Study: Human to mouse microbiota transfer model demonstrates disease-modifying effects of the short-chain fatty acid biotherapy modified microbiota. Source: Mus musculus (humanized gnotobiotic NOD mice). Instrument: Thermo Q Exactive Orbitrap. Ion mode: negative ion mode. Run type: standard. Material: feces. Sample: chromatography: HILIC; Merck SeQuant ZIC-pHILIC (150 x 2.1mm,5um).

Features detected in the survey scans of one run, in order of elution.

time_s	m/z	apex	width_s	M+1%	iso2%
280	453.335	8.6e4	35	-	-
280	709.176	8.2e4	17	52	-
280	196.070	6.0e4	16	-	-
280	300.158	3.1e4	11	-	-
281	325.202	6.9e4	15	-	-
281	793.157	3.3e4	11	-	-
282	187.134	4.6e4	17	-	-
282	260.929	3.1e4	26	-	-
282	145.087	1.1e5	22	-	-
282	189.943	3.1e4	19	-	-
283	405.264	4.8e4	24	-	-
284	449.182	4.3e4	27	-	-
285	473.311	9.1e4	22	-	-
285	291.160	7.1e4	16	-	-
286	158.944	3.3e4	22	-	-
287	367.881	4.2e4	10	-	-
288	281.161	4.6e4	21	-	-
289	112.975	5.7e4	4	-	-
289	355.872	3.0e4	14	-	-
291	628.768	3.5e4	19	-	-
291	172.098	3.4e4	37	-	-
292	315.181	6.9e4	10	-	-
292	290.029	4.6e4	19	-	-
293	165.056	5.7e4	11	-	-
293	348.882	3.3e4	24	-	-
294	150.065	4.3e4	9	-	-
294	430.265	4.3e4	10	-	-
294	229.935	3.0e4	13	-	-
295	330.149	8.5e4	12	-	-
295	286.891	4.0e4	11	-	-
295	426.859	3.8e4	15	-	-
295	287.071	3.2e4	6	-	-
295	401.871	3.1e4	19	-	-
296	282.911	3.4e4	21	-	-
297	429.262	1.3e5	10	-	-
297	206.082	6.2e4	8	-	-
297	182.046	3.8e4	15	-	-
297	214.833	3.6e4	28	-	-
297	133.066	3.0e4	8	-	-
298	180.066	1.1e5	16	-	-
298	311.186	7.1e4	6	-	-
298	491.263	6.0e4	10	-	-
298	155.090	5.2e4	7	-	-
299	113.024	1.0e5	8	-	-
299	199.097	8.4e4	13	-	-
299	269.139	7.0e4	8	-	-
299	205.098	6.1e4	8	-	-
299	241.108	5.8e4	6	-	-
299	211.097	5.4e4	21	-	-
299	311.077	5.2e4	8	-	-
299	154.990	5.0e4	5	-	-
299	182.923	4.8e4	18	-	-
299	197.082	4.6e4	8	-	-
299	257.176	3.6e4	4	-	-
299	139.076	3.3e4	9	-	-
299	209.094	3.0e4	8	-	-
300	375.129	9.0e4	5	-	-
300	364.094	8.9e4	5	-	-
300	155.071	8.3e4	7	-	-
300	99.045	8.2e4	14	-	-
300	167.020	7.3e4	9	-	-
300	297.134	6.6e4	7	-	-
300	285.098	6.3e4	5	-	-
300	199.061	6.0e4	9	-	-
300	241.144	5.8e4	6	-	-
300	117.056	5.7e4	15	-	-
300	301.165	5.6e4	4	-	-
300	140.072	5.4e4	10	-	-
300	147.045	4.4e4	5	-	-
300	336.899	3.2e4	17	-	-
301	117.092	1.5e5	10	-	-
301	227.013	1.4e5	6	-	-
301	171.066	1.3e5	7	-	-
301	315.077	1.3e5	5	-	-
301	243.160	1.3e5	4	-	-
301	259.119	1.2e5	5	-	-
301	145.051	1.2e5	41	-	-
301	237.062	1.2e5	8	-	-
301	169.087	1.2e5	15	-	-
301	281.071	1.0e5	6	-	-
301	131.071	9.8e4	7	-	-
301	201.113	9.6e4	6	-	-
301	233.103	8.3e4	5	-	-
301	156.012	7.7e4	4	-	-
301	335.047	7.4e4	11	-	-
301	215.092	7.4e4	7	-	-
301	217.065	6.7e4	5	-	-
301	351.217	6.5e4	5	-	-
301	113.017	5.8e4	20	-	-
301	227.092	5.8e4	6	-	-
301	201.077	5.2e4	9	-	-
301	283.155	5.1e4	4	-	-
301	124.001	4.7e4	30	-	-
301	217.108	4.6e4	9	-	-
301	237.111	4.4e4	21	-	-
301	112.965	4.1e4	10	-	-
301	170.997	3.8e4	15	-	-
301	183.066	3.8e4	8	-	-
301	225.150	3.6e4	7	-	-
301	200.129	1.1e5	5	-	-
301	135.045	9.8e4	18	-	-
301	370.234	9.2e4	5	-	-
301	226.108	7.9e4	9	-	-
301	110.025	7.3e4	7	-	-
301	170.082	6.4e4	26	-	-
301	192.066	4.5e4	13	-	-
301	149.024	3.7e4	6	-	-
301	101.024	3.6e4	9	-	-
301	92.065	3.2e4	31	-	-
301	91.040	3.2e4	36	-	-
302	288.156	1.1e5	23	-	-
302	372.222	1.1e5	22	-	-
302	146.036	9.9e4	21	-	-
302	245.093	8.8e4	14	-	-
302	162.056	7.4e4	5	-	-
302	287.061	6.5e4	9	-	-
302	193.108	6.2e4	18	-	-
302	331.012	5.9e4	11	-	-
302	329.014	5.8e4	11	-	-
302	185.607	5.3e4	42	-	-
303	186.113	6.6e4	20	-	-
303	160.040	4.9e4	22	-	-
303	142.051	4.6e4	35	-	-
303	119.050	4.3e4	7	-	-
303	113.985	3.7e4	15	-	-
304	291.895	9.5e4	30	-	-
304	180.041	4.7e4	22	-	-
305	419.873	5.0e4	21	-	-
305	100.989	4.4e4	6	-	-
305	334.876	4.2e4	11	-	-
306	262.907	1.3e5	56	-	-
306	231.077	1.1e5	21	-	-
306	393.200	6.1e4	8	-	-
306	258.909	6.0e4	13	-	-
306	368.870	5.5e4	17	-	-
306	238.913	5.3e4	17	-	-
306	718.759	5.1e4	72	-	-
306	410.825	5.0e4	26	-	-
306	250.940	5.0e4	48	-	-
306	145.979	3.9e4	73	-	-
306	326.851	3.7e4	45	-	-
306	297.243	3.2e4	20	-	-
307	367.881	1.1e5	21	-	-
307	447.166	9.3e4	16	-	-
307	344.877	9.1e4	10	-	-
307	606.781	5.7e4	69	-	-
307	248.973	4.1e4	50	-	-
307	174.978	4.0e4	7	-	-
307	120.046	3.9e4	8	-	-
307	246.930	3.8e4	18	-	-
307	212.075	3.2e4	30	-	-
308	164.035	1.2e5	44	-	-
308	288.886	7.9e4	23	-	-
308	397.860	7.3e4	8	-	-
308	112.953	5.5e4	21	-	-
308	408.854	4.9e4	20	-	-
308	344.853	4.8e4	31	-	-
308	516.790	4.5e4	24	-	-
308	295.907	4.0e4	51	-	-
308	261.149	3.5e4	10	-	-
309	312.011	1.1e5	121	-	-
309	355.873	8.1e4	19	-	-
309	213.964	8.0e4	22	-	-
309	295.105	6.3e4	23	-	-
309	417.854	5.4e4	8	-	-
309	540.811	4.9e4	22	-	-
309	146.024	4.7e4	25	-	-
309	107.054	4.1e4	5	-	-
309	96.988	4.0e4	31	-	-
309	622.753	3.4e4	8	-	-
310	434.842	1.1e5	58	-	-
310	292.192	7.4e4	16	-	-
310	213.056	4.9e4	26	-	-
310	103.036	3.9e4	5	-	-
310	229.935	3.4e4	7	-	-
310	589.909	3.3e4	9	-	-
311	178.815	4.2e4	15	-	-
311	329.883	3.3e4	30	-	-
312	612.796	1.5e5	116	-	-
312	456.833	1.1e5	82	-	-
312	173.082	1.0e5	24	-	-
312	124.051	3.8e4	21	-	-
312	103.015	3.6e4	62	-	-
312	485.847	3.3e4	8	-	-
312	373.883	3.2e4	7	-	-
313	347.886	1.4e5	77	-	-
313	222.897	9.7e4	25	-	-
313	352.863	8.7e4	76	-	-
313	483.946	4.7e4	83	-	-
313	734.732	3.7e4	12	-	-
313	356.001	3.3e4	25	-	-
314	107.036	1.4e5	6	-	-
314	522.805	1.1e5	121	-	-
314	224.894	1.1e5	22	-	-
314	132.057	1.0e5	5	-	-
314	364.873	5.7e4	13	-	-
314	372.878	4.6e4	23	-	-
314	156.067	4.1e4	29	-	-
314	145.087	3.0e4	13	-	-
315	104.043	8.4e4	25	-	-
315	306.897	5.7e4	52	-	-
315	134.973	3.2e4	26	-	-
315	495.323	3.0e4	10	-	-
316	137.024	1.3e5	28	-	-
316	325.079	1.3e5	24	-	-
316	113.002	1.2e5	5	-	-
316	164.891	7.3e4	17	-	-
316	286.890	6.2e4	50	-	-
316	133.018	5.6e4	15	-	-
316	590.811	4.2e4	15	-	-
316	413.266	3.5e4	6	-	-
316	426.859	3.3e4	8	-	-
316	206.940	3.1e4	8	-	-
316	500.819	1.3e5	76	-	-
316	377.982	1.1e5	86	-	-
317	628.769	7.9e4	62	-	-
317	196.011	5.0e4	24	-	-
317	589.911	3.8e4	52	-	-
317	171.012	3.6e4	24	-	-
317	215.092	3.5e4	18	-	-
317	366.844	3.3e4	67	-	-
318	221.093	6.5e4	27	-	-
318	458.828	5.3e4	27	-	-
318	417.854	3.5e4	10	-	-
319	546.823	1.0e5	83	-	-
319	440.887	6.8e4	135	-	-
319	151.052	6.0e4	7	-	-
319	142.917	5.7e4	130	-	-
320	112.979	1.0e5	5	-	-
320	246.898	7.8e4	15	-	-
320	249.149	3.5e4	6	-	-
320	237.110	3.4e4	14	-	-
320	188.948	3.3e4	7	-	-
321	177.034	4.9e4	32	-	-
321	375.868	4.7e4	42	-	-
322	562.798	6.2e4	26	-	-
323	402.872	3.5e4	57	-	-
323	269.248	3.0e4	29	-	-
324	432.815	4.1e4	58	-	-
324	840.696	3.4e4	56	-	-
324	253.051	3.1e4	8	-	-
327	151.027	9.7e4	29	-	-
327	91.016	3.6e4	8	-	-
328	151.018	8.7e4	15	-	-
328	392.854	3.4e4	30	-	-
329	336.899	3.2e4	23	-	-
330	405.847	3.1e4	41	-	-
331	239.080	1.2e5	29	-	-
331	167.932	7.4e4	78	-	-
331	217.120	7.0e4	25	-	-
332	151.030	9.9e4	23	-	-
332	150.002	4.0e4	24	-	-
333	484.850	1.3e5	121	-	-
333	313.909	6.8e4	94	-	-
333	230.093	6.5e4	27	-	-
333	294.121	3.6e4	14	-	-
333	590.812	3.6e4	42	-	-
333	253.051	3.0e4	13	-	-
333	194.082	3.0e4	22	-	-
334	162.078	9.9e4	25	-	-
334	151.062	9.1e4	15	-	-
334	132.057	8.1e4	8	-	-
334	131.037	6.7e4	4	-	-
334	217.069	4.4e4	11	-	-
334	130.041	4.0e4	7	-	-
334	144.045	3.4e4	25	-	-
334	121.041	3.1e4	29	-	-
335	107.036	9.6e4	6	-	-
335	136.051	6.6e4	9	-	-
335	231.044	4.2e4	26	-	-
335	188.948	3.0e4	9	-	-
336	378.886	8.2e4	128	-	-
336	255.041	7.7e4	25	-	-
336	824.722	6.6e4	51	-	-
336	151.023	6.0e4	28	-	-
336	102.064	3.3e4	26	-	-
336	293.089	3.2e4	18	-	-
337	280.094	5.8e4	21	-	-
337	301.081	4.6e4	16	-	-
337	485.847	3.7e4	17	-	-
338	95.980	1.1e5	79	-	-
338	136.030	6.7e4	22	-	-
338	395.854	3.7e4	41	-	-
338	320.896	3.3e4	34	-	-
338	255.054	3.1e4	28	-	-
339	294.074	1.0e5	22	-	-
339	91.030	8.9e4	25	-	-
339	136.022	8.4e4	8	-	-
339	217.064	6.8e4	10	-	-
339	217.127	5.3e4	5	-	-
339	136.055	4.6e4	5	-	-
339	169.929	3.9e4	16	-	-
339	100.974	3.3e4	21	-	-
340	434.191	6.4e4	25	-	-
340	229.935	4.5e4	28	-	-
340	228.957	4.3e4	101	-	-
341	311.892	4.5e4	7	-	-
341	216.090	4.2e4	21	-	-
342	91.033	9.3e4	10	-	-
342	91.026	9.1e4	13	-	-
342	288.886	4.2e4	11	-	-
342	118.952	3.1e4	79	-	-
342	138.045	3.0e4	22	-	-
343	91.016	4.8e4	8	-	-
343	458.828	3.7e4	20	-	-
344	182.995	6.4e4	29	-	-
344	495.324	3.1e4	90	-	-
345	93.001	1.4e5	32	-	-
345	91.031	1.3e5	12	-	-
345	91.010	8.0e4	13	-	-
345	185.963	4.8e4	68	-	-
346	180.926	8.9e4	132	-	-
347	435.847	3.3e4	56	-	-
347	149.082	3.1e4	34	-	-
347	668.763	3.1e4	9	-	-
347	183.987	3.5e4	25	-	-
348	91.028	1.0e5	14	-	-
348	336.899	3.3e4	22	-	-
349	136.051	7.4e4	9	-	-
350	91.013	1.2e5	9	-	-
350	91.033	9.8e4	11	-	-
350	379.881	6.5e4	101	-	-
350	344.085	4.2e4	32	-	-
351	95.980	1.2e5	33	-	-
351	91.016	7.6e4	17	-	-
351	140.919	5.3e4	107	-	-
352	223.798	4.2e4	38	-	-
354	113.024	4.3e4	55	-	-
355	485.847	3.2e4	39	-	-
356	145.971	7.0e4	136	-	-
358	107.036	7.1e4	10	-	-
358	233.093	6.6e4	38	-	-
358	136.051	5.3e4	11	-	-
358	120.057	4.4e4	7	-	-
359	101.981	1.2e5	117	-	-
360	132.057	7.7e4	7	-	-
360	147.067	4.0e4	62	-	-
360	417.854	3.3e4	35	-	-
361	360.887	3.5e4	40	-	-
362	214.833	7.3e4	35	-	-
362	85.999	5.2e4	40	-	-
362	100.946	4.4e4	17	-	-
364	98.949	1.1e5	25	-	-
364	107.934	4.0e4	78	-	-
365	273.917	4.9e4	120	-	-
367	216.830	3.3e4	20	-	-
368	132.868	1.4e5	124	-	-
368	207.945	8.3e4	122	-	-
368	136.863	4.7e4	28	-	-
368	113.050	4.5e4	12	-	-
368	98.025	3.8e4	31	-	-
368	329.883	3.1e4	33	-	-
368	113.044	4.6e4	17	-	-
368	121.040	3.3e4	7	-	-
371	734.733	3.1e4	57	-	-
373	198.954	5.5e4	76	-	-
374	114.033	3.9e4	37	-	-
376	290.029	5.9e4	108	-	-
379	200.174	3.3e4	32	-	-
380	235.121	1.1e5	115	-	-
381	113.045	4.2e4	18	-	-
382	121.038	3.4e4	17	-	-
383	200.942	6.5e4	145	-	-
387	121.014	6.4e4	4	-	-
388	220.936	5.0e4	69	-	-
388	426.860	4.6e4	39	-	-
388	495.292	4.6e4	46	-	-
388	282.911	3.5e4	60	-	-
389	154.087	1.1e5	96	-	-
389	407.280	7.5e4	19	-	-
389	699.478	5.6e4	51	-	-
389	348.883	4.7e4	80	-	-
389	386.237	4.0e4	63	-	-
389	451.305	3.9e4	9	-	-
390	132.057	8.0e4	7	-	-
390	135.971	6.7e4	42	-	-
390	133.052	4.9e4	8	-	-
390	130.041	4.4e4	8	-	-
390	261.137	4.3e4	29	-	-
390	640.777	3.2e4	22	-	-
390	783.460	3.1e4	41	50	-
391	173.082	4.0e4	8	-	-
392	473.310	1.4e5	45	-	-
392	107.036	1.3e5	7	-	-
392	163.062	7.6e4	4	-	-
392	761.477	7.2e4	40	55	-
392	136.052	7.0e4	7	-	-
392	124.051	5.8e4	10	-	-
392	121.052	5.8e4	8	-	-
392	123.056	5.3e4	24	-	-
392	120.057	4.7e4	18	-	-
392	260.929	3.9e4	96	-	-
392	110.036	3.7e4	8	-	-
392	175.062	3.5e4	8	-	-
392	199.098	3.1e4	18	-	-
393	288.896	4.7e4	35	-	-
394	99.020	3.4e4	44	-	-
394	227.166	3.3e4	22	-	-
395	288.156	1.3e5	43	-	-
395	121.018	4.3e4	8	-	-
